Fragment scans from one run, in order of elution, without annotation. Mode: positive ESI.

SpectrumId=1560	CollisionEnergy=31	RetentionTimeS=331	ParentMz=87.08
# m/e	rel_int
55.05	999
57.08	118
59.16	12
69.15	684
87.14	25
END

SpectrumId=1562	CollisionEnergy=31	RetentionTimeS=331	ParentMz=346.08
# m/e	rel_int
311.26	246
313.06	13
329.12	999
END

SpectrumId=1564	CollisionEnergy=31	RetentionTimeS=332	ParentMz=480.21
# m/e	rel_int
339.31	999
462.17	28
END

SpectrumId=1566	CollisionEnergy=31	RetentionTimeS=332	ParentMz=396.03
# m/e	rel_int
203.20	27
269.27	153
287.25	237
351.16	31
361.23	97
363.27	61
364.30	40
365.09	30
377.25	48
379.24	999
END

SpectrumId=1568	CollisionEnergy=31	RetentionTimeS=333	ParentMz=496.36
# m/e	rel_int
184.09	332
439.29	12
478.36	999
479.37	30
END

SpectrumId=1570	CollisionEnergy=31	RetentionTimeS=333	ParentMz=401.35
# m/e	rel_int
283.26	272
290.93	209
307.36	345
309.52	198
368.40	265
369.36	530
373.06	261
382.73	699
383.40	999
384.13	223
END

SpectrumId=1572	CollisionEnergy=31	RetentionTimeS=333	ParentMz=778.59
# m/e	rel_int
409.24	222
661.44	228
703.66	342
718.58	328
733.58	242
745.32	999
746.39	482
747.45	364
759.58	634
760.62	522
END

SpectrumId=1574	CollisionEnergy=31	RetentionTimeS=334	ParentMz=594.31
# m/e	rel_int
216.66	150
288.91	790
359.90	19
360.81	247
432.13	48
432.93	199
504.52	53
505.16	105
576.38	149
577.06	999
END

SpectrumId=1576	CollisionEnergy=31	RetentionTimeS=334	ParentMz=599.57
# m/e	rel_int
332.98	224
373.38	428
434.48	176
435.99	187
508.94	141
523.44	336
527.48	458
568.61	139
581.39	898
599.79	999
END

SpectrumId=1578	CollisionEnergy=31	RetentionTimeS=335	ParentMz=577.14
# m/e	rel_int
265.38	556
425.30	712
519.67	506
520.41	773
529.45	679
541.51	561
545.39	973
546.41	496
558.50	503
559.31	999
END

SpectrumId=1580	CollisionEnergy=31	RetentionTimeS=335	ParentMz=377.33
# m/e	rel_int
195.22	735
209.07	999
257.33	395
265.35	223
278.45	315
280.24	288
285.22	200
289.37	197
345.60	718
359.20	618
END

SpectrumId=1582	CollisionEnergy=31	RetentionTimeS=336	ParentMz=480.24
# m/e	rel_int
265.31	11
308.47	21
339.34	849
419.19	73
447.19	27
462.13	999
END

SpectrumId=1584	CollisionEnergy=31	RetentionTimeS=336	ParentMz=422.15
# m/e	rel_int
185.21	18
189.22	22
201.25	24
215.18	39
229.26	31
295.26	137
313.27	280
323.17	19
387.36	55
405.30	999
END

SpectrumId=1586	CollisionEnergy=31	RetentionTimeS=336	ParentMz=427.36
# m/e	rel_int
324.41	999
395.31	81
408.37	16
409.20	53
410.40	11
END

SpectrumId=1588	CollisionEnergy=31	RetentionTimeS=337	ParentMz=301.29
# m/e	rel_int
147.03	133
156.24	250
204.09	136
227.24	158
245.12	202
281.41	168
282.60	152
283.29	999
284.19	232
299.43	159
END

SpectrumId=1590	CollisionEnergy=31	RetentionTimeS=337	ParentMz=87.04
# m/e	rel_int
55.15	999
57.19	69
59.08	11
69.11	514
87.05	15
END

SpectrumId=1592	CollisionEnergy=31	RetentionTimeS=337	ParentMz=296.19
# m/e	rel_int
109.10	18
165.29	15
179.23	18
183.07	19
195.23	20
243.22	68
261.20	120
263.22	20
277.18	20
279.16	999
END

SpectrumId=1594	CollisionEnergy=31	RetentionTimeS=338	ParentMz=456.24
# m/e	rel_int
439.07	999
END

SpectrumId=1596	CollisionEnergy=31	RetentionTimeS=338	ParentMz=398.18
# m/e	rel_int
271.25	94
289.30	285
291.28	11
337.02	11
363.32	123
365.20	24
379.26	24
381.20	999
END

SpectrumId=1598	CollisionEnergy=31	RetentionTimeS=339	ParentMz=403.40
# m/e	rel_int
292.48	491
311.66	660
313.23	490
339.28	633
341.48	423
370.69	999
371.50	984
372.40	883
385.38	750
386.08	714
END

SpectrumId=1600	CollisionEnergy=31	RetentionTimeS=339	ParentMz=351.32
# m/e	rel_int
228.32	297
277.42	512
280.49	390
281.85	378
300.72	484
304.54	309
306.43	544
319.13	282
333.29	999
337.36	542
END

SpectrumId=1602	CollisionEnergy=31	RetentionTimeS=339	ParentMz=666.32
# m/e	rel_int
216.85	96
288.35	135
289.09	799
360.88	300
431.65	64
432.93	380
504.90	277
576.98	144
648.30	91
649.07	999
END

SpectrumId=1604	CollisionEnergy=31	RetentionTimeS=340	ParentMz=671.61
# m/e	rel_int
303.25	411
348.14	215
358.33	183
367.34	999
381.32	171
389.35	205
599.63	395
639.66	300
653.36	358
671.91	392
END

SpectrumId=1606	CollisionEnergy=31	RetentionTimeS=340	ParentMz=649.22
# m/e	rel_int
321.22	725
343.13	731
344.17	999
574.12	476
575.78	320
616.61	308
620.60	390
630.95	501
631.72	401
647.52	964
END

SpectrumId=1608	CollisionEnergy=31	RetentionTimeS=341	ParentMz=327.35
# m/e	rel_int
157.24	260
195.18	280
201.22	343
251.24	251
254.99	343
258.27	356
299.40	259
307.91	274
309.18	999
310.46	849
END

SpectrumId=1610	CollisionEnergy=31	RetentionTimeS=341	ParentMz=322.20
# m/e	rel_int
121.12	34
135.20	37
161.20	34
207.18	54
221.15	116
235.19	38
259.26	33
269.34	106
287.27	175
305.36	999
END

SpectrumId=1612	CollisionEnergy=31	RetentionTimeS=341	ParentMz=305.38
# m/e	rel_int
121.15	165
189.21	133
203.15	192
207.22	385
221.15	710
223.25	128
235.21	356
259.29	133
269.25	365
287.20	999
END

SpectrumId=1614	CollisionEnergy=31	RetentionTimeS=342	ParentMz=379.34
# m/e	rel_int
145.01	181
216.62	137
217.47	63
267.62	67
288.86	178
346.33	386
347.31	172
359.62	67
361.01	999
362.03	318
END

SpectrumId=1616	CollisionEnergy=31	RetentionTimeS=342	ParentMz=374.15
# m/e	rel_int
339.34	277
357.13	999
END

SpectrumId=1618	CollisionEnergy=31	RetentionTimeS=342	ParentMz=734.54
# m/e	rel_int
437.22	330
451.38	341
471.37	430
657.89	377
690.78	470
691.72	321
701.55	695
702.70	442
705.13	341
715.33	999
END

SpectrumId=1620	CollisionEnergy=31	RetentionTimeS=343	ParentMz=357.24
# m/e	rel_int
121.19	24
135.18	33
151.13	16
163.27	29
177.27	19
185.11	16
247.29	300
265.21	999
283.16	506
339.22	686
END

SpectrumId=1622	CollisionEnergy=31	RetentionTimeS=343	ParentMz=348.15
# m/e	rel_int
161.22	155
175.15	146
189.15	128
203.25	151
247.28	96
249.27	118
261.20	114
285.26	86
313.30	96
331.35	999
END

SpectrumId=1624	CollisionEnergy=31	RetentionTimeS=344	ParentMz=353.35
# m/e	rel_int
178.22	716
217.52	489
235.05	406
246.24	772
251.31	370
279.31	390
291.01	425
311.10	445
334.70	999
351.30	495
END

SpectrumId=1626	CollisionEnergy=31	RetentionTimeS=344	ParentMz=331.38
# m/e	rel_int
161.08	462
175.17	427
189.17	418
203.25	678
235.15	432
249.20	492
261.18	365
275.20	361
285.19	432
313.21	999
END

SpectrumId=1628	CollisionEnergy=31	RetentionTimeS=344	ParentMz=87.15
# m/e	rel_int
55.15	999
57.18	103
59.07	16
69.08	659
87.15	20
END

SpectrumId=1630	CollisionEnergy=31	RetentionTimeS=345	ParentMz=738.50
# m/e	rel_int
288.86	999
360.95	342
432.23	79
432.99	424
504.25	145
505.05	324
576.99	213
649.13	127
720.15	91
721.06	990
END

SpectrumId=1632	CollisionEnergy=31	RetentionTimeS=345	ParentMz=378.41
# m/e	rel_int
144.97	118
180.96	160
189.29	109
216.14	183
216.93	210
225.00	218
260.91	111
288.95	118
347.25	176
360.90	999
END

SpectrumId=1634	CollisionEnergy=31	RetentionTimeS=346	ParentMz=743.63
# m/e	rel_int
288.84	245
434.36	343
507.71	232
524.81	221
603.16	210
671.55	442
672.48	299
684.06	206
711.69	290
725.01	999
END

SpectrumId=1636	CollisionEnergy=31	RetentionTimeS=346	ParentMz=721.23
# m/e	rel_int
335.18	154
351.20	633
353.26	190
439.25	244
687.44	999
688.49	515
689.45	166
701.49	240
702.36	208
719.56	213
END

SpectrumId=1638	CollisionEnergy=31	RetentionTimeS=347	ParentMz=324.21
# m/e	rel_int
165.25	25
193.25	29
209.20	25
211.11	26
223.21	33
225.15	29
271.28	65
289.26	110
291.26	36
307.29	999
END

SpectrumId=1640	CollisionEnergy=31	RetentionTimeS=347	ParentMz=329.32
# m/e	rel_int
218.24	647
233.30	741
273.33	706
281.07	999
287.22	690
297.13	703
301.37	571
311.41	910
327.40	977
329.49	864
END

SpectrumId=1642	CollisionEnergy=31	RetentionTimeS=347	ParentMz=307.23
# m/e	rel_int
95.07	184
109.19	158
165.09	182
179.12	192
205.21	171
209.22	198
223.23	252
237.22	198
271.22	370
289.19	999
END

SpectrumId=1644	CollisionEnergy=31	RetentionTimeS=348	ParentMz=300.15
# m/e	rel_int
156.43	41
253.08	41
255.15	72
257.16	46
267.06	206
269.09	34
271.09	187
281.21	120
282.50	169
283.13	999
END

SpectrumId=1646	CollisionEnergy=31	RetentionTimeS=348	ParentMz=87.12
# m/e	rel_int
55.08	999
57.10	82
69.09	594
87.23	17
END

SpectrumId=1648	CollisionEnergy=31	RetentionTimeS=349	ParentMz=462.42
# m/e	rel_int
180.08	95
198.10	999
199.11	60
223.09	61
339.27	748
340.36	124
433.36	25
443.74	22
444.34	256
445.28	73
END

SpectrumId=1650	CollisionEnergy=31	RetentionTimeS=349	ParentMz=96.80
# m/e	rel_int
55.08	434
67.02	183
68.35	55
69.02	999
79.26	205
END

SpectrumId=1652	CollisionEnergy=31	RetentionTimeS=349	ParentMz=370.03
# m/e	rel_int
135.22	525
147.19	517
161.15	796
203.15	542
215.27	672
233.28	517
243.25	999
257.30	540
259.31	529
287.29	561
END

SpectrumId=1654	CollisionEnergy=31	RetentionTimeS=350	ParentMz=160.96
# m/e	rel_int
115.16	12
117.11	39
119.20	19
128.03	62
129.02	999
133.13	25
142.10	38
143.05	68
144.14	36
END

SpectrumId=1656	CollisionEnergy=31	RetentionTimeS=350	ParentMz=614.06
# m/e	rel_int
295.30	999
312.92	114
356.23	145
357.21	133
553.62	125
580.41	502
581.30	340
594.54	176
595.41	375
596.68	209
END

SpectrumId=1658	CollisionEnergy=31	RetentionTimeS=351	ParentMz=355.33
# m/e	rel_int
201.15	207
266.49	172
267.26	224
281.27	240
322.25	388
323.10	999
324.21	147
336.24	232
337.15	447
338.23	185
END

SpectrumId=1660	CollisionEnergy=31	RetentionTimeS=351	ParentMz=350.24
# m/e	rel_int
135.17	63
149.08	38
163.26	33
177.14	37
235.25	38
237.18	38
249.23	55
263.27	33
297.33	36
333.31	999
END

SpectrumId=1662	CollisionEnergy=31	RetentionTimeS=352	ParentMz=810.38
# m/e	rel_int
288.87	999
360.86	389
432.97	546
505.00	497
552.29	194
577.06	293
649.12	251
720.93	173
792.67	246
793.32	528
END

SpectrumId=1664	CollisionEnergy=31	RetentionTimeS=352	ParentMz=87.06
# m/e	rel_int
55.08	999
57.17	84
59.11	11
69.12	499
87.22	12
END

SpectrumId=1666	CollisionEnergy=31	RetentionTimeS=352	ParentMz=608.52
# m/e	rel_int
324.39	89
325.24	999
342.55	155
547.34	173
575.25	505
577.47	217
589.36	393
590.45	599
591.48	98
592.41	86
END

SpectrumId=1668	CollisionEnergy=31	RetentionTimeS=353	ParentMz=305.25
# m/e	rel_int
207.10	701
221.05	628
233.16	455
235.26	688
261.31	514
263.12	547
273.10	539
287.13	809
289.27	529
305.21	999
END

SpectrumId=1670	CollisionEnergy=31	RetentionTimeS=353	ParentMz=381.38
# m/e	rel_int
209.10	126
304.65	133
320.25	158
322.16	246
339.12	461
344.49	222
348.35	881
349.27	999
362.34	312
363.15	939
END

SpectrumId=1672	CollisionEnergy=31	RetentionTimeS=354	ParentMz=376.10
# m/e	rel_int
209.23	451
337.28	525
343.15	907
344.36	621
345.23	512
346.81	258
357.32	978
358.49	999
359.24	740
376.41	380
END

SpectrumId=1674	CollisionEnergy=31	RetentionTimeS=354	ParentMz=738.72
# m/e	rel_int
441.29	439
473.25	352
677.66	232
678.91	337
679.65	302
691.35	212
705.50	553
706.71	418
719.58	724
737.22	999
END

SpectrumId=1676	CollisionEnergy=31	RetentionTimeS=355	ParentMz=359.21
# m/e	rel_int
298.99	26
341.30	999
END

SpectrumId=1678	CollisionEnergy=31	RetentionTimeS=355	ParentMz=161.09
# m/e	rel_int
117.15	27
129.00	999
133.05	12
143.03	28
144.20	16
END

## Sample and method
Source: Rattus norvegicus
Instrument: Thermo Q Exactive Orbitrap
This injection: method: positive mode, reversed phase C18-PFP; material: brain tissue; chromatography: Reversed phase; ACE Excel 2 C18-PFP (100 x 2.1mm, 2um)
Title: Cocaine administration and withdrawal
